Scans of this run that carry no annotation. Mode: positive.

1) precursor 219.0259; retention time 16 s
TALL (above 20% of base peak): m/z 104.1055; 149.9913; 150.0142; 177.0565; 219.0256
MEDIUM (5-20%): m/z 80.9448; 84.0782; 112.1066; 144.0540; 147.0070; 151.9917; 162.9282; 200.1487; 203.1768

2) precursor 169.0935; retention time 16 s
TALL (above 20% of base peak): m/z 151.0458; 152.0306; 169.0934
MEDIUM (5-20%): m/z 112.8947; 124.0256; 142.0305; 151.0851; 152.0647; 160.0450
SHORT (below 5%): m/z 102.0508; 130.0882; 133.0528

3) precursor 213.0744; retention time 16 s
TALL (above 20% of base peak): m/z 196.0506; 213.0733
MEDIUM (5-20%): m/z 84.0775; 90.0490; 110.0636; 111.0726; 138.0665; 143.9828; 166.1161; 167.1175; 186.0628; 190.0501; 194.0486

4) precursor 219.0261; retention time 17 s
TALL (above 20% of base peak): m/z 104.1050; 177.0565; 219.0255
MEDIUM (5-20%): m/z 113.0156; 115.0248; 133.0568; 141.0976; 144.0547; 147.1135; 173.0467; 187.2030; 201.1285; 203.0367; 216.0040

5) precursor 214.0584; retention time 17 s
TALL (above 20% of base peak): m/z 214.0586
MEDIUM (5-20%): m/z 90.0528
SHORT (below 5%): m/z 102.9712; 110.0696; 138.0520; 154.0580; 164.0559; 173.0396; 178.0573; 184.0493; 190.0538; 195.0921; 196.0518; 200.0674

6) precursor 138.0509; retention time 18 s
TALL (above 20% of base peak): m/z 121.0384; 138.0520
MEDIUM (5-20%): m/z 84.0777
SHORT (below 5%): m/z 78.0321; 84.0405; 93.0439; 95.0564; 96.0465; 104.0560; 110.0806; 114.0930; 116.0698; 122.0404; 130.0697

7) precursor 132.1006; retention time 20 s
TALL (above 20% of base peak): m/z 86.0938; 132.1004
SHORT (below 5%): m/z 87.0966; 90.0524

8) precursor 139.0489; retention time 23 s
TALL (above 20% of base peak): m/z 121.0385; 139.0485
SHORT (below 5%): m/z 93.0400; 95.0609; 98.0213; 116.9838; 120.0388; 122.0522; 129.0779

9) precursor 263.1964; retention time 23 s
TALL (above 20% of base peak): m/z 132.1003
MEDIUM (5-20%): m/z 86.0933; 133.1036; 200.1279; 246.1330
SHORT (below 5%): m/z 182.1160; 201.1335; 218.1377; 228.1236

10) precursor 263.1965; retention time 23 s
TALL (above 20% of base peak): m/z 86.0939; 132.1004
MEDIUM (5-20%): m/z 133.1039; 200.1277; 246.1323
SHORT (below 5%): m/z 87.0966; 131.0550; 182.1153; 201.1316; 218.1389; 228.1209

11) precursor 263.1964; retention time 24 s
TALL (above 20% of base peak): m/z 132.1004
MEDIUM (5-20%): m/z 86.0940; 133.1033; 246.1326
SHORT (below 5%): m/z 182.1183; 200.1279; 218.1379; 228.1240; 247.1375

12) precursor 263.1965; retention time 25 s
TALL (above 20% of base peak): m/z 132.1002
MEDIUM (5-20%): m/z 86.0939; 133.1033; 246.1340
SHORT (below 5%): m/z 87.0960; 182.1174; 200.1275; 218.1384; 228.1236

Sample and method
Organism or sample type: Mus musculus
Instrument: maXis
Preparation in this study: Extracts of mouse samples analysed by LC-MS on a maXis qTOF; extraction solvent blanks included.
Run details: model: MUP-uPA; genotype: Iga knockout
Study: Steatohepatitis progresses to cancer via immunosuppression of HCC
